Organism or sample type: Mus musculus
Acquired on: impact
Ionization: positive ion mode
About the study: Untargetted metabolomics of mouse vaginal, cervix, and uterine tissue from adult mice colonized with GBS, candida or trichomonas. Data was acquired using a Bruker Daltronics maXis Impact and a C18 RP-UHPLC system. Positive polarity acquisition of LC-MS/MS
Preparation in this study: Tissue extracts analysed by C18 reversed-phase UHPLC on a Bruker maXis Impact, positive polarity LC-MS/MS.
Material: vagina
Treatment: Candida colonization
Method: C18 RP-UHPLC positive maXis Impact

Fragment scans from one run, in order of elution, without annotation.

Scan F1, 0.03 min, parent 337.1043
mass|Intensity
269.921|16
276.907|28
290.896|17
291.901|6
294.870|7
294.918|97
295.914|12
296.917|14
297.897|13
299.905|6
308.905|28
310.910|7
312.928|100
313.926|12
314.924|10
317.930|10
331.216|17
337.106|17

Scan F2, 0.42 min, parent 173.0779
mass|Intensity
68.051|43
78.998|35
84.961|100
97.008|79
102.971|30
115.970|24
122.018|34
131.975|36
133.980|48
134.942|26
136.074|24
140.981|30
141.969|25
142.985|75
152.953|58
156.970|67
170.961|27
173.076|34

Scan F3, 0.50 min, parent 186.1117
mass|Intensity
82.066|22
96.993|4
100.075|6
122.968|4
124.975|6
133.979|21
134.976|6
138.964|5
140.977|5
142.984|46
143.986|5
150.974|4
152.949|4
156.974|13
172.969|6
174.983|31
175.981|4
186.112|100

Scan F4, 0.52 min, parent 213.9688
mass|Intensity
78.986|6
84.961|46
96.994|12
102.971|16
120.982|7
124.974|13
133.979|49
134.977|8
142.984|100
143.985|6
158.929|10
158.989|6
172.968|11
174.984|16
176.940|10
188.969|9
194.950|8
198.930|7

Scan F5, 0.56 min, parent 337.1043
mass|Intensity
258.897|6
260.914|6
269.918|6
276.907|29
290.892|11
294.918|100
295.914|11
296.923|11
299.906|8
308.904|20
309.905|6
310.919|7
312.929|96
313.926|15
314.922|14
317.932|12
331.214|12
337.107|23

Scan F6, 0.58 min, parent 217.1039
mass|Intensity
84.961|17
105.034|12
130.934|12
154.935|9
158.926|24
170.961|10
172.943|17
176.935|17
190.956|9
191.943|15
194.946|13
197.011|15
198.923|11
200.946|52
212.955|12
215.022|9
217.103|100

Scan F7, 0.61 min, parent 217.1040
mass|Intensity
84.959|4
95.049|4
105.033|4
142.121|5
154.934|6
158.928|6
174.982|5
176.939|5
180.920|5
190.952|5
191.941|7
194.947|10
197.012|6
198.931|6
200.946|13
209.952|5
215.017|4
217.104|100

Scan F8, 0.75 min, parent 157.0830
mass|Intensity
63.006|6
78.997|8
94.991|6
96.996|11
97.008|15
103.996|6
106.965|6
106.992|11
111.019|5
115.968|5
116.973|5
124.975|11
125.001|10
133.980|42
134.982|5
138.964|6
142.985|100
143.983|6

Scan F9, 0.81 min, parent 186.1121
mass|Intensity
84.961|19
96.997|6
120.953|8
122.967|9
124.975|11
133.979|74
134.942|6
134.981|13
138.962|19
142.984|85
143.983|7
156.974|40
158.987|8
170.957|6
172.964|15
174.984|100
176.982|7
186.113|9

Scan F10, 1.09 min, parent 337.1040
mass|Intensity
221.073|7
258.897|7
276.906|25
290.896|16
291.071|6
294.918|100
295.916|12
296.915|14
299.904|9
306.906|6
308.912|18
312.929|73
313.927|10
314.925|12
317.935|7
326.919|10
331.214|10
337.100|29

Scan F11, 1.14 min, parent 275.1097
mass|Intensity
198.931|6
216.940|15
234.951|100
235.952|12
236.948|4
248.940|3
252.962|36
253.961|4
275.110|7

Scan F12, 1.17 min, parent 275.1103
mass|Intensity
198.929|7
216.941|11
234.951|100
235.950|11
236.948|5
252.962|36
253.960|5
275.109|5

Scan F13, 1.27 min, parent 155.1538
mass|Intensity
73.078|7
79.000|8
97.007|13
103.997|6
106.992|14
115.969|13
116.930|5
120.950|5
124.973|14
125.002|11
133.979|58
134.941|18
136.941|5
142.983|100
152.952|25
155.153|18

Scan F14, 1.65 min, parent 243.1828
mass|Intensity
81.070|21
84.082|10
95.086|3
102.091|100
103.094|7
123.116|31
128.109|6
184.169|3
193.945|3
212.914|4
230.928|5
234.953|8
239.934|9

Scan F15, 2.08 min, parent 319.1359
mass|Intensity
232.935|18
233.932|4
242.903|5
248.946|5
258.909|7
259.911|4
261.131|28
266.951|4
268.908|5
269.922|8
274.909|4
290.903|5
294.915|4
296.915|4
308.907|5
312.929|4
319.136|100

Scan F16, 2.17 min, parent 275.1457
mass|Intensity
198.929|9
216.940|10
234.951|100
235.952|11
236.950|5
252.961|31
253.961|5
275.147|7

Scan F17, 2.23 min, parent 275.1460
mass|Intensity
198.930|10
216.941|13
234.951|100
235.952|12
236.951|4
252.961|37
253.960|3
275.145|13

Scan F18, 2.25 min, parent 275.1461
mass|Intensity
84.960|3
198.930|9
216.941|14
234.951|100
235.951|14
236.951|4
252.962|35
253.964|3
275.147|13

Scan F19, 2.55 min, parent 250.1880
mass|Intensity
81.073|5
91.054|10
102.090|11
116.106|14
123.115|12
158.118|4
172.968|6
174.982|6
184.969|8
191.942|9
198.929|6
200.947|24
216.942|12
230.926|5
234.951|100
235.949|5

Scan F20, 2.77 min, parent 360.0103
mass|Intensity
84.079|13
102.091|19
123.115|19
146.117|100
159.064|42
202.108|16
260.149|16
260.913|15
262.918|49
269.920|19
290.899|15
299.903|36
300.898|15
306.902|22
320.894|23
327.878|20
332.892|19
338.909|36

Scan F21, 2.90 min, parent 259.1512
mass|Intensity
198.930|8
212.919|7
216.939|17
230.930|11
234.951|100
235.951|12
236.947|14
248.940|10
252.958|42
253.958|7
254.958|7
259.151|54

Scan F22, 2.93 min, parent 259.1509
mass|Intensity
198.930|10
212.919|7
216.941|13
230.927|5
234.951|100
235.948|13
236.949|11
248.941|10
252.959|41
253.954|4
254.957|8
259.150|48

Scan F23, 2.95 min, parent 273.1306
mass|Intensity
198.929|7
216.940|15
234.951|100
235.951|6
252.962|28
260.917|3
269.916|3
273.130|7

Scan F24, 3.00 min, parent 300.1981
mass|Intensity
102.091|13
123.119|7
145.045|8
157.017|8
175.027|6
189.043|5
193.039|9
195.033|9
202.107|12
212.916|10
213.043|43
214.046|5
230.928|10
231.054|100
232.054|10
248.941|30
249.063|64
266.950|17

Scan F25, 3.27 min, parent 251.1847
mass|Intensity
170.965|3
191.942|5
198.930|7
200.947|18
216.938|10
232.938|3
234.950|100
235.954|3
239.933|3
248.938|4

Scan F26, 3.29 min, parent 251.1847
mass|Intensity
81.071|4
124.121|3
135.079|5
172.968|8
174.981|6
180.943|4
184.967|6
191.938|4
198.931|6
200.946|18
216.942|17
230.931|8
232.934|4
234.950|100
235.947|5
239.934|6
248.945|6

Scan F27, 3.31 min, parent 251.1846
mass|Intensity
81.070|3
111.044|3
160.087|4
172.971|3
174.985|7
182.933|4
198.927|10
200.945|22
202.944|5
209.955|4
212.938|3
216.938|19
232.939|4
234.905|4
234.951|100
235.948|8
239.937|5
248.938|3

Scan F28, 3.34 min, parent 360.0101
mass|Intensity
123.117|57
145.049|81
202.106|100
262.917|92
269.918|67
289.162|63
290.898|36
300.893|33
303.171|55
308.898|32
310.912|40
320.896|41
330.381|35
330.891|34
336.925|34
338.908|60
357.248|69
358.258|60

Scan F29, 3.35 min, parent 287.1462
mass|Intensity
99.045|8
102.090|7
123.118|7
145.048|12
197.010|6
202.108|18
215.125|45
216.123|5
226.930|6
230.929|7
234.952|24
244.935|18
252.961|10
262.945|9
263.906|7
270.917|10
287.146|100

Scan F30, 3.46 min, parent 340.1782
mass|Intensity
84.082|37
123.115|100
139.109|39
140.145|32
202.104|59
233.069|29
242.923|27
267.913|31
268.190|30
290.900|39
294.923|34
296.913|57
298.893|28
308.906|35
314.928|39
315.886|28
320.881|27
337.674|61
